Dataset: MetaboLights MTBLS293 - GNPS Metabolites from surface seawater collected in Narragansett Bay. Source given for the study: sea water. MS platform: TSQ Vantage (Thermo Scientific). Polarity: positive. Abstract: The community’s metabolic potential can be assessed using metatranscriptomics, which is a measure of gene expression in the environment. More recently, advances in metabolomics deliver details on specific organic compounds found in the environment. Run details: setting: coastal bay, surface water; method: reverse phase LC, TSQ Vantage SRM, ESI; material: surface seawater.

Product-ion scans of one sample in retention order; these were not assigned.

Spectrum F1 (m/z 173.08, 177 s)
131.8625	999
154.9083	188
126.9762	60
145.0531	42
156.0789	40
130.0971	30
98.8874	27
129.0355	20

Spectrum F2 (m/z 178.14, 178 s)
87.8911	999
116.1081	326
157.9122	289
159.9994	262
150.0009	240
136.9190	164
151.1261	121
132.0615	102
136.1068	79
160.9720	44
135.0629	40
119.0137	39
96.0033	36
122.0789	35
117.0532	34
134.1379	23

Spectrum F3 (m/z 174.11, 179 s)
156.9960	999
156.0116	778
132.8708	430
127.9600	305
131.9336	171
150.8520	132
130.0547	88
130.9654	86
118.0157	70
116.0717	57
126.0439	55
144.9318	51
146.0284	49
113.1296	44
89.0188	42
99.9176	37
84.9934	31
153.0257	30
162.1698	26
141.9906	22

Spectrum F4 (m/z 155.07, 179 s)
136.9607	999
108.9284	543
134.1358	494
112.9370	434
113.8754	364
111.0007	134
137.9392	132
126.9471	115
142.9355	95
72.9883	90
112.0296	75
82.9484	46
98.9958	46
92.9758	46
84.9008	42
97.0859	36
95.9938	35
56.9253	25
84.0584	25

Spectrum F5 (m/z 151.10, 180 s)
88.8949	999
132.9741	634
106.9249	107
133.9341	50
62.9208	25

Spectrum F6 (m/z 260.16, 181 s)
242.1193	999
243.0338	696
223.8013	213
170.9898	63
207.0981	26
218.8086	24

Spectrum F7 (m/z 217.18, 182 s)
170.9612	999
199.0554	445
155.0086	114
172.9675	105
175.8510	93
174.9231	49
126.8901	38
145.1144	32
111.0196	28
174.0742	23
83.0780	23
133.1558	21

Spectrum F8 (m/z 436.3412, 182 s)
391.9448	999
390.9932	268
392.4677	255
419.0844	232
396.1529	124
427.8296	110
258.9766	70
398.8124	63
397.8056	54
301.2404	50
166.9808	43
420.1208	34
321.1456	32
304.0305	32
347.0067	29
237.0661	29
205.2384	29
372.6963	23
402.0464	20

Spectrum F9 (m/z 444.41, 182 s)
320.1149	999
435.2781	890
426.1780	880
427.3276	854
407.8740	688
359.6554	608
338.1889	496
398.0473	444
399.0894	408
356.8114	349
147.1367	327
321.1330	268
346.7218	227
402.8774	176
169.9545	167
403.9549	136
256.2054	108
177.2092	103
213.9712	102
407.1981	93
296.8018	72
415.1667	31

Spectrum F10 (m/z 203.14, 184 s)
132.0128	999
157.0240	483
184.9465	320
175.0763	41
162.0360	34
142.9120	24
150.0757	21

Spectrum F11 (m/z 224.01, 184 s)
176.9979	999
182.9575	693
177.8782	651
206.0112	422
165.1349	386
208.0367	170
207.0069	165
145.0246	114
179.1328	84
136.9842	80
93.0685	57
120.9880	57
132.9989	54
150.0618	51
152.0591	47
159.1910	45
171.1201	45
208.9874	41
195.2249	33
147.0676	32
203.0842	27
168.0846	22
98.9067	21
187.9556	20

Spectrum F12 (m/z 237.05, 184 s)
119.9840	999
219.0557	699
195.9336	399
180.0260	256
201.1371	107
219.9872	100
187.2116	99
191.1234	95
195.1633	55
178.0081	54
99.0883	53
159.1107	52
206.9196	50
214.2361	46
218.1202	37
135.1059	36
157.1028	34
113.0191	33
144.8695	33
163.0358	31
191.9776	31
148.1471	27
182.1182	23
177.1127	22

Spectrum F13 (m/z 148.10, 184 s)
129.9048	999
115.9713	391
102.0966	270
130.8548	251
126.9644	151
119.9128	124
86.9551	38
89.9587	35
86.0127	30
117.9609	20
103.8709	20

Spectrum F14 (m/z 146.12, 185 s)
127.9607	999
136.8425	474
129.0510	401
99.9779	144
101.8945	98
85.8850	76
104.0401	57
74.0686	57
87.0471	52
102.9608	49
85.0516	42
101.0702	41
111.1221	30
88.0680	30
115.1232	26
133.9816	25
58.9203	23
114.1552	20

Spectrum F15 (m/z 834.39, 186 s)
816.3348	999
804.2905	212
786.5266	184
798.4498	148
560.4155	137
326.8624	100
496.0228	96
425.8294	82
817.8085	76
338.2240	69
412.4215	60
688.6559	56
577.4561	46
426.4973	46
473.5755	43
398.0785	33
472.3661	33
705.6083	32
380.0236	29
309.0429	29
642.6967	26
416.2138	23
768.6937	20

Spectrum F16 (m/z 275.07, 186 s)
257.0807	999
238.9788	492
173.0937	350
214.9973	116
201.0865	106
256.1164	74
247.1224	65
189.0162	63
258.0419	62
227.0691	53
234.0094	49
197.1255	47
127.0300	43
135.1482	42
159.0655	40
204.1878	40
243.1705	36
175.0696	33
196.1572	32
213.1551	30
266.0737	29
153.0918	27
120.1194	26
169.0333	24

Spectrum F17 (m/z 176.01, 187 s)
157.9615	999
132.8523	457
159.1029	185
131.1442	98
93.8953	84
129.9355	82
134.8766	79
163.9881	61
115.9225	59
149.1334	57
147.0741	55
167.0875	44
101.0880	38
124.0865	35
154.9222	33
115.0734	29
68.9141	22
88.9177	21

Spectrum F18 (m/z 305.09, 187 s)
258.9823	999
286.9881	434
264.0056	109
286.1464	105
189.0181	103
214.9440	86
132.9886	66
268.8411	60
284.9096	57
143.1712	53
205.0853	53
247.8555	52
288.0744	51
161.1661	24
231.0814	23
244.8436	21

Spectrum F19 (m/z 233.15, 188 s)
215.0862	999
187.0343	623
131.9988	214
73.8747	140

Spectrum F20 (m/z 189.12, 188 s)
142.9869	999
171.0117	483
131.9973	197
147.8784	85
84.9365	21

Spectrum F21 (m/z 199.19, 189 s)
181.0835	999
83.0695	329
163.0833	303
97.0549	301
110.9450	271
92.9717	260
97.9718	256
81.0215	193
122.1332	190
107.1035	190
96.0823	173
69.0526	170
83.9116	164
79.9983	161
112.0777	158
100.9614	153
94.9607	143
94.0780	141
152.9520	136
108.0614	135
157.0154	128
190.1397	115
182.2055	111
79.0110	105
141.9904	95
100.0560	92
73.9567	87
143.1104	80

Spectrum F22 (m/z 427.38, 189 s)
268.9097	999
286.7380	272
287.2862	209
128.9540	196
409.1025	122
390.8226	100
310.8411	92
381.1325	87
384.2256	72
149.0634	64
336.9502	62
352.2693	45
296.2676	41
284.8970	31
367.1713	28
261.7055	22
322.9589	21

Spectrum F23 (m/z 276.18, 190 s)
234.7995	999
240.0586	608
258.1754	444
266.7298	415
205.8987	356
230.0570	336
166.0692	240
240.8597	216
259.2315	216
174.1348	202
200.7758	193
227.9885	191
230.8831	167
115.1322	105
216.2495	91
218.2473	76
217.0144	64
110.9494	56
133.9446	50
238.9135	46
257.0269	44
270.2794	43
201.9551	37
164.0467	37
220.0284	29
93.1270	24

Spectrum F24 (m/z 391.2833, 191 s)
148.9293	999
149.9608	509
279.9822	325
166.9776	250
279.0300	235
168.0785	117
373.9782	72
342.7405	32
319.3264	29
354.8282	25
356.1877	24
288.0210	21

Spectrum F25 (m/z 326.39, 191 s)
270.1104	999
269.2805	416
304.8340	324
308.2489	317
284.9563	213
290.0367	164
268.2877	163
232.9173	157
309.0677	97
272.1478	91
157.9265	79
260.2076	76
262.9104	65
223.2179	55
183.1799	52
155.0704	49
298.1437	44
228.9996	40
201.9485	40
228.0831	36
247.1901	21

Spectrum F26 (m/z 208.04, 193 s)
166.9715	999
191.1625	474
190.0997	297
149.1182	283
163.8884	245
96.0855	236
181.0630	154
152.1209	146
145.9693	122
158.8858	108
180.1762	106
171.2033	104
125.9158	85
147.1418	80
135.9708	79
150.1879	60
98.0694	46
166.0623	44
63.9228	42
173.0538	39
136.9456	39
177.9499	36
148.0510	31
132.9446	30
163.0399	28
170.1387	24

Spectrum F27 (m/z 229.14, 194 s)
210.9992	999
146.8709	391
128.9912	250
187.9403	159
186.8950	139
151.0332	85
193.0909	65
182.8502	55
154.9823	41
108.9821	40
185.0395	33
82.9839	29
141.1534	28
166.9544	26
129.9776	20

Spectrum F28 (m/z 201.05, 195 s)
182.9494	999
154.9261	803
159.9337	366
129.0102	244
110.9120	113
140.9588	90
156.1477	72
95.0854	61
114.0415	54
188.9058	52
168.9883	42
123.0802	40
88.0477	37
100.9838	35
180.1884	33
86.0806	31
114.8744	29
82.9808	26
101.9893	26
159.0658	25
133.0755	23
144.9935	22
130.0220	21

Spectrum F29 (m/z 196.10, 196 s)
154.8544	999
178.9515	250
178.0808	214
151.0644	202
150.0061	177
160.8795	164
167.9004	78
172.9440	57
136.0683	55
154.0090	49
88.9776	46
137.9910	43
98.0953	39
149.0690	37
153.0337	33
83.9253	30
95.0983	30
137.0940	26
133.1467	26
119.0285	25
151.9078	21
166.0035	21

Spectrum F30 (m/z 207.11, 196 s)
189.0014	999
161.0643	333
164.9352	290
189.8146	223
183.0764	193
179.0307	169
187.0381	118
151.1823	108
131.0178	92
161.9851	88
171.0476	77
134.8424	69
145.0914	69
165.9483	62
148.9260	41
89.9627	37
133.0832	34
191.1539	30
166.9233	27
136.1140	27
88.9092	26
192.1189	26
97.0956	25

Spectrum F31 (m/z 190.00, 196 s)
172.9945	999
171.9981	693
144.0237	456
148.9977	324
162.0630	186
147.9453	150
171.1448	101
145.9706	79
142.9827	66
166.9307	63
160.9840	45
118.1530	31
141.9952	26
155.0184	25
147.1798	25
131.1063	24
169.1146	24
163.0906	24
110.9390	22
94.9780	20

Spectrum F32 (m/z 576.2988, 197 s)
541.2413	999
559.3567	940
558.1451	796
441.2501	758
404.2782	461
523.2609	436
558.8301	350
442.3027	280
327.0874	264
238.1721	217
540.5726	203
459.1462	190
540.0176	189
344.7732	144
287.0853	127
424.2258	125
444.4089	96
531.4413	84
282.1243	81
232.2159	77
198.0384	77
426.2173	76
423.2115	72
303.3104	69
474.1034	62
447.1896	62
530.1934	59
489.1805	55

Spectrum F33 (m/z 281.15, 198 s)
182.0154	999
135.9638	469
263.0511	373
235.2404	121
264.1151	107
244.9232	68
222.9301	53
203.1149	46
146.8725	41
240.0227	39
242.8834	35
169.1086	32
161.0249	29
210.1043	27
236.2426	27
229.1674	23
266.2155	21

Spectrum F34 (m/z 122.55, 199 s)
103.8696	999
101.9553	799
95.0494	652
60.0230	341
112.9453	323
78.9732	212
89.9673	211
105.0581	208
96.0278	53
76.0000	28

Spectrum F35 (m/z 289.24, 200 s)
271.1204	999
243.0347	495
233.1475	393
253.0486	392
220.8658	337
216.7547	312
145.1267	289
231.2424	270
213.0455	228
229.9737	169
229.2296	162
260.9975	144
250.9573	141
272.1705	141
202.8446	124
192.8631	106
243.9318	104
256.8353	96
123.1487	90
107.0907	90
171.0531	81
125.0392	71
195.2485	67
227.0769	60
180.9470	53
200.0079	50
147.0881	47
214.2206	47

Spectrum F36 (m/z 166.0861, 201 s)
150.9810	999
149.8886	669
126.9048	473
125.9278	205
111.9899	181
119.9848	156
121.9961	129
141.1431	104
121.0889	47
111.0035	46
140.0944	41
125.0043	26
96.9633	23
135.9738	21

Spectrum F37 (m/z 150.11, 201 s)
132.9281	999
131.8808	661
105.9473	257
121.9800	50
122.9684	40
87.9354	39
104.0553	30
128.8929	23
106.8991	22

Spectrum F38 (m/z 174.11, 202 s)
156.0292	999
156.9770	864
132.8560	411
128.0122	336
131.9818	221
117.9308	152
130.0718	112
146.0920	108
129.0495	98
153.1695	95
114.0612	66
137.8913	62
143.1612	47
143.9646	32
97.9278	30
117.0953	29
154.1664	25
100.0976	23
139.8423	21

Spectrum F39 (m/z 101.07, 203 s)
82.9058	999
58.9853	438
73.9204	231
88.9726	214
55.0484	182
58.0547	67
72.9323	66
55.9208	43
79.9459	40

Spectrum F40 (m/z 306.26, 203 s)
288.9564	999
269.7504	200
144.9256	117
252.8083	79
287.9894	75
265.0530	71
216.8094	63
259.9235	32
270.9934	31
250.2819	29
283.9080	29
279.2412	28
265.9126	23
260.7588	20

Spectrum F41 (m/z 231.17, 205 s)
85.9330	999
213.0368	211
185.0726	122
214.0952	73
145.0006	61
190.0953	50
188.9389	47
118.0093	46
188.0767	23
186.9511	22

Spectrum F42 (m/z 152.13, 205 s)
134.8577	999
133.9208	468
107.9456	187
110.9013	157
143.0264	143
130.9401	98
109.9925	92
89.9809	87
125.1110	60
124.0580	56
107.0656	42
108.9152	40
88.9140	30
128.9507	22

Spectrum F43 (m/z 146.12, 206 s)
128.0056	999
129.0429	496
136.9437	470
124.8889	392
99.9708	311
103.9493	255
102.9266	128
101.1370	88
114.0755	85
101.9200	85
86.0512	82
105.0030	76
74.0448	65
71.9247	38
75.9300	37
133.8661	35
119.0796	27
84.0446	27
116.9564	20

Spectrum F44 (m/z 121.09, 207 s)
102.9406	999
88.8628	575
58.9030	215

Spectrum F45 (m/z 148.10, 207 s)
129.9836	999
126.9340	615
130.9652	545
121.0356	275
105.0054	178
107.0077	137
112.0688	75
103.8701	68
115.9904	45
86.1088	38
105.8799	31
91.0833	23

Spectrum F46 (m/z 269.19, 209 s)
251.0654	999
233.0745	411
254.0572	100
227.9837	94
225.1017	79
224.0017	66
107.0740	50
241.0329	46
177.1520	45
180.1758	43
131.0092	37
252.0152	35
97.0743	34
187.1041	32
234.1255	27
227.1555	26
163.0821	21

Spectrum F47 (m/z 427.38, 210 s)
268.9312	999
287.2007	400
128.9592	356
391.0184	56
250.9909	48
301.2192	44
141.0834	44
367.4405	41
337.1049	29
389.7550	23
347.0588	22
167.0355	21
181.0942	21

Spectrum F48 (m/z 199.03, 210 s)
157.9638	999
96.9115	709
82.9470	689
80.9269	411
106.9626	395
120.9975	332
68.8949	315
94.9473	315
92.9626	312
181.1238	308
99.9251	282
111.0813	274
114.0011	269
135.0832	222
66.9231	211
125.0843	208
78.9503	172
98.0430	163
72.0128	149
86.0029	148
163.0739	148
128.0752	139
156.1235	113
108.9165	112
95.9758	108
123.9553	92
83.9953	90
70.9820	82

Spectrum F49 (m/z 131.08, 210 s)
84.8756	999
89.8839	631
113.9226	600
112.9733	460
86.9530	194
101.0032	130
85.8946	86
73.9616	68
102.9603	47
98.9452	45
109.9697	34
89.0365	27
87.9367	25
69.9860	23

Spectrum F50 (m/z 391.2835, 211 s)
148.9527	999
149.8624	391
279.9699	294
278.8680	128
167.0266	115
167.9314	82
260.8482	55
374.4374	51
260.1650	28
262.0984	24

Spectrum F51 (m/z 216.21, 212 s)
174.8882	999
197.9868	664
199.1027	465
169.8813	315
171.0639	200
173.8780	141
180.0284	94
189.2241	60
159.9114	51
127.9128	46
195.0659	44
109.1194	38
199.9206	26
188.1395	24
172.1128	22
82.0357	21
